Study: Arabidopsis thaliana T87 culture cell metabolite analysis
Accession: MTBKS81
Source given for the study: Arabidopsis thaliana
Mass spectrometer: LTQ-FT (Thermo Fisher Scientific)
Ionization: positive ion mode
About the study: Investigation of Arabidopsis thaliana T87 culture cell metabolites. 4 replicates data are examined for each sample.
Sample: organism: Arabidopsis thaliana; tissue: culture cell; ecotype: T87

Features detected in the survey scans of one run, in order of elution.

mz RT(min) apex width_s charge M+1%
649.344 37.49 3.1e4 8 1 33
447.243 37.49 5.7e3 39 - -
666.371 37.51 5.6e4 9 1 34
671.326 37.51 3.2e4 10 1 27
487.291 37.51 4.7e3 6 - -
987.641 37.52 8.6e3 8 - -
649.326 37.52 4.8e3 4 - -
249.206 37.54 2.8e4 7 - -
464.269 37.54 4.7e3 25 - -
295.267 37.57 9.0e3 10 - -
252.217 37.59 1.0e4 10 - -
448.254 37.59 9.9e3 24 - -
223.484 37.59 5.3e3 6 - -
873.313 37.60 8.5e3 14 - -
469.233 37.62 1.4e4 41 - -
465.281 37.62 7.0e3 30 - -
224.185 37.62 3.7e3 13 - -
391.284 37.63 6.8e3 15 - -
905.302 37.68 1.7e4 14 1 71
464.278 37.70 2.2e4 29 - -
295.267 37.71 9.5e3 10 - -
687.496 37.74 4.7e3 13 - -
272.191 37.79 5.1e3 18 - -
324.206 37.82 4.1e3 8 - -
223.485 37.84 4.2e3 12 - -
448.255 37.86 7.1e3 21 - -
224.185 37.90 3.6e3 7 - -
249.209 37.93 3.1e3 9 - -
711.245 37.97 1.4e4 9 - -
250.209 37.97 6.2e3 23 - -
685.481 37.97 3.9e3 5 - -
391.285 38.03 6.8e3 51 - -
642.257 38.05 1.2e4 9 - -
295.267 38.05 9.9e3 27 - -
839.435 38.05 9.1e3 8 - -
944.960 38.08 8.3e3 8 - -
704.523 38.09 4.9e3 15 - -
249.206 38.11 2.9e4 64 - -
294.267 38.14 5.3e3 20 - -
447.243 38.14 2.9e3 9 - -
905.300 38.17 1.3e4 10 - -
271.189 38.22 1.1e4 4 - -
207.159 38.22 4.5e3 47 - -
906.307 38.25 6.0e3 10 - -
252.217 38.29 1.7e4 150 - -
250.209 38.30 5.4e3 10 - -
266.232 38.33 1.8e4 47 - -
295.267 38.35 1.1e4 14 - -
272.191 38.35 5.3e3 21 - -
229.141 38.40 3.1e3 10 - -
294.245 38.42 2.6e3 11 - -
250.210 38.43 7.4e3 12 - -
224.185 38.45 3.1e3 20 - -
295.267 38.48 1.2e4 8 - -
267.236 38.51 3.1e3 15 - -
663.360 38.56 1.3e4 10 - -
702.508 38.56 3.7e3 10 - -
680.387 38.58 1.6e4 11 - -
685.342 38.58 9.3e3 10 - -
704.523 38.59 6.6e3 19 - -
942.334 38.64 6.5e3 9 - -
250.209 38.66 4.6e3 21 - -
267.235 38.66 3.3e3 11 - -
295.267 38.67 9.7e3 7 - -
668.368 38.67 3.3e3 10 - -
674.345 38.69 7.5e3 9 - -
334.193 38.69 4.1e3 7 - -
229.141 38.69 3.9e3 17 - -
294.270 38.69 2.7e3 14 - -
633.349 38.71 6.1e3 8 - -
673.322 38.71 2.8e3 8 - -
668.386 38.72 3.1e4 14 1 34
651.359 38.72 2.4e4 12 1 38
295.267 38.72 9.6e3 5 - -
673.342 38.74 2.2e4 13 - -
316.285 38.74 4.1e3 10 - -
651.342 38.74 3.5e3 8 - -
1305.401 38.77 3.6e3 10 - -
295.267 38.80 1.0e4 37 - -
250.209 38.83 4.4e3 8 - -
391.284 38.85 6.2e3 24 - -
1305.731 38.87 3.8e3 11 - -
224.185 38.88 3.6e3 24 - -
223.485 38.92 2.8e3 7 - -
249.206 38.93 1.9e4 4 - -
685.481 38.95 6.1e3 14 - -
267.236 38.95 4.3e3 14 - -
294.267 39.09 5.2e3 17 - -
688.500 39.11 6.2e3 6 - -
250.209 39.11 5.4e3 22 - -
337.633 39.11 4.7e3 4 - -
229.141 39.11 4.4e3 11 - -
271.188 39.13 2.4e4 3 - -
207.159 39.14 4.6e3 10 - -
873.417 39.16 4.1e3 9 - -
872.446 39.17 3.7e4 13 1 69
337.634 39.17 5.6e3 8 - -
337.629 39.17 2.2e3 6 - -
692.386 39.19 5.6e3 6 - -
436.223 39.19 4.1e3 13 - -
337.637 39.19 2.8e3 6 - -
697.342 39.21 5.1e3 5 - -
874.454 39.22 6.1e3 9 - -
675.279 39.22 4.9e3 11 - -
676.250 39.24 3.8e3 8 - -
294.267 39.26 3.7e3 8 - -
680.386 39.35 1.1e4 11 - -
223.096 39.35 4.8e3 11 - -
224.185 39.35 3.7e3 24 - -
207.160 39.35 3.0e3 6 - -
229.141 39.37 4.4e3 16 - -
472.679 39.38 5.2e3 7 - -
391.285 39.42 6.9e3 29 - -
267.236 39.45 2.6e3 8 - -
295.267 39.47 7.9e3 15 - -
272.192 39.50 3.5e3 5 - -
651.360 39.53 1.2e4 15 1 32
673.323 39.53 2.3e3 6 - -
668.386 39.55 1.7e4 13 1 38
673.341 39.55 1.3e4 14 1 37
295.267 39.55 8.4e3 19 - -
704.524 39.56 7.1e3 14 - -
1111.933 39.61 5.6e3 9 - -
272.191 39.61 5.4e3 23 - -
207.159 39.61 2.6e3 12 - -
391.285 39.66 7.2e3 34 - -
304.248 39.66 2.7e3 13 - -
707.463 39.76 2.9e3 7 - -
348.274 39.77 5.0e3 5 - -
294.265 39.84 3.7e4 7 1 26
702.507 39.84 5.9e3 9 - -
686.486 39.84 4.0e3 15 - -
469.233 39.89 8.0e3 29 - -
889.308 39.89 7.0e3 18 1 59
447.251 39.90 1.9e4 37 1 32
688.500 39.92 4.2e3 17 - -
295.267 39.94 7.9e3 5 - -
271.190 39.94 3.5e3 17 - -
711.497 39.94 2.9e3 14 - -
464.278 39.97 8.2e3 29 - -
229.141 39.97 3.2e3 13 - -
593.262 40.00 2.8e3 9 - -
223.485 40.02 4.1e3 8 - -
228.195 40.02 2.8e3 8 - -
272.191 40.03 5.6e3 16 - -
228.195 40.05 3.3e3 7 - -
249.209 40.08 2.4e3 7 - -
295.267 40.10 9.1e3 10 - -
224.185 40.10 4.1e3 17 - -
272.191 40.11 4.7e3 10 - -
295.267 40.13 9.0e3 17 - -
705.527 40.13 2.4e3 6 - -
228.195 40.16 5.6e3 12 - -
267.236 40.18 3.7e3 25 - -
207.159 40.23 3.9e3 14 - -
207.159 40.28 3.8e3 12 - -
294.264 40.31 4.8e4 7 - -
687.497 40.31 7.4e3 86 - -
229.141 40.31 3.1e3 18 - -
709.478 40.34 4.4e3 9 - -
593.277 40.36 1.7e4 98 - -
252.217 40.37 1.0e4 15 - -
761.328 40.39 1.9e4 7 - -
685.483 40.41 8.9e3 3 - -
233.117 40.44 1.2e4 6 - -
231.465 40.45 2.5e4 17 - -
358.164 40.45 2.0e4 8 - -
1034.487 40.45 1.5e4 7 - -
715.332 40.47 5.0e4 17 - -
231.469 40.47 2.3e4 6 - -
458.576 40.47 1.8e4 15 - -
456.916 40.47 1.2e4 5 - -
349.675 40.48 3.4e4 17 2 39
516.325 40.48 3.4e4 4 - -
231.468 40.48 3.1e4 15 - -
349.673 40.48 2.4e4 19 2 55
704.836 40.48 2.3e4 16 - -
1377.787 40.48 2.2e4 6 - -
687.876 40.48 2.2e4 17 - -
1336.791 40.48 1.6e4 7 - -
694.437 40.48 1.5e4 18 - -
687.842 40.48 1.3e4 6 - -
699.316 40.48 1.2e4 6 - -
699.385 40.48 1.2e4 9 - -
694.448 40.48 1.1e4 6 - -
685.373 40.50 3.2e4 11 - -
686.390 40.50 3.2e4 15 - -
266.232 40.50 2.7e4 6 - -
225.789 40.50 2.5e4 15 - -
694.344 40.50 1.5e4 15 - -
1370.875 40.50 1.2e4 4 - -
688.365 40.51 4.8e4 16 2 49
354.272 40.51 4.6e4 15 - -
1374.785 40.51 3.8e4 14 - -
339.184 40.51 2.9e4 15 - -
451.580 40.51 2.7e4 13 - -
1392.707 40.51 2.6e4 12 - -
677.888 40.51 2.2e4 12 - -
677.287 40.51 1.8e4 13 - -
248.655 40.51 1.5e4 8 - -
